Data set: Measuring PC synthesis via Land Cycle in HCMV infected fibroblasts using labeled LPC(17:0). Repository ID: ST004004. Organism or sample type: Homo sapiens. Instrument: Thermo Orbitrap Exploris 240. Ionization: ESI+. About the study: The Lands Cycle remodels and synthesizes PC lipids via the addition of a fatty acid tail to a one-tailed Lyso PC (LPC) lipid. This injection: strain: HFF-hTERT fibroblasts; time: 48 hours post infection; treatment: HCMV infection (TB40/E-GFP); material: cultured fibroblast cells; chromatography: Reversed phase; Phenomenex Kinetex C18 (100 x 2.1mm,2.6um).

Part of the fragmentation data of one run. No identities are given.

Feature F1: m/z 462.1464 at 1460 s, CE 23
    367.990 = 98
    352.823 = 84
    351.200 = 88
    336.073 = 100
    135.882 = 90
    72.101 = 92
    61.092 = 91

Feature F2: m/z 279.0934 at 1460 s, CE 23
    279.093 = 100
    129.110 = 42
    81.087 = 37
    62.937 = 36

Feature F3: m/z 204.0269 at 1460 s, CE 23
    204.027 = 100
    130.020 = 10
    122.945 = 11
    88.978 = 17

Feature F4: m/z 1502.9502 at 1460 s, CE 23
    1146.203 = 85
    845.508 = 100
    797.710 = 90
    715.783 = 95
    553.383 = 89
    345.382 = 95
    233.333 = 77
    223.133 = 76
    162.404 = 76

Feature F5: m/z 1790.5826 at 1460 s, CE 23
    1503.080 = 91
    1459.175 = 97
    1275.101 = 87
    901.398 = 84
    763.650 = 100
    721.306 = 85
    487.190 = 85
    399.030 = 90
    325.804 = 87
    323.138 = 84

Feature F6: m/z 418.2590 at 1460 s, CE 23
    333.271 = 89
    286.132 = 81
    139.949 = 100
    96.956 = 87
    73.056 = 95
    66.921 = 99

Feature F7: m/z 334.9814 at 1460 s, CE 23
    281.219 = 85
    168.425 = 87
    114.920 = 90
    96.576 = 84
    94.759 = 99
    84.644 = 89
    78.693 = 89
    68.419 = 100
    66.463 = 95
    51.526 = 87

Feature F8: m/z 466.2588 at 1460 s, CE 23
    396.243 = 94
    396.208 = 85
    389.810 = 84
    298.858 = 84
    221.023 = 83
    104.018 = 81
    95.999 = 100
    92.992 = 92
    77.916 = 81

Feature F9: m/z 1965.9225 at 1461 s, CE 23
    1894.507 = 58
    1108.708 = 47
    670.979 = 63
    598.876 = 61
    371.837 = 57
    361.333 = 57
    340.227 = 45
    251.352 = 58
    202.066 = 100
    156.926 = 45

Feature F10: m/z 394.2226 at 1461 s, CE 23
    209.916 = 99
    140.179 = 100
    139.920 = 99
    93.859 = 94

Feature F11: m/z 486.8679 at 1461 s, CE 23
    249.831 = 80
    140.569 = 85
    120.602 = 100
    100.410 = 96
    98.404 = 99
    92.802 = 82
    77.463 = 80
    59.358 = 80
    58.134 = 92
    56.714 = 83

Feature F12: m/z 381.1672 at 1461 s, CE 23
    381.168 = 100
    312.861 = 7
    241.188 = 6
    195.099 = 7
    149.163 = 6
    126.919 = 5
    78.081 = 7
    66.985 = 7
    64.902 = 6
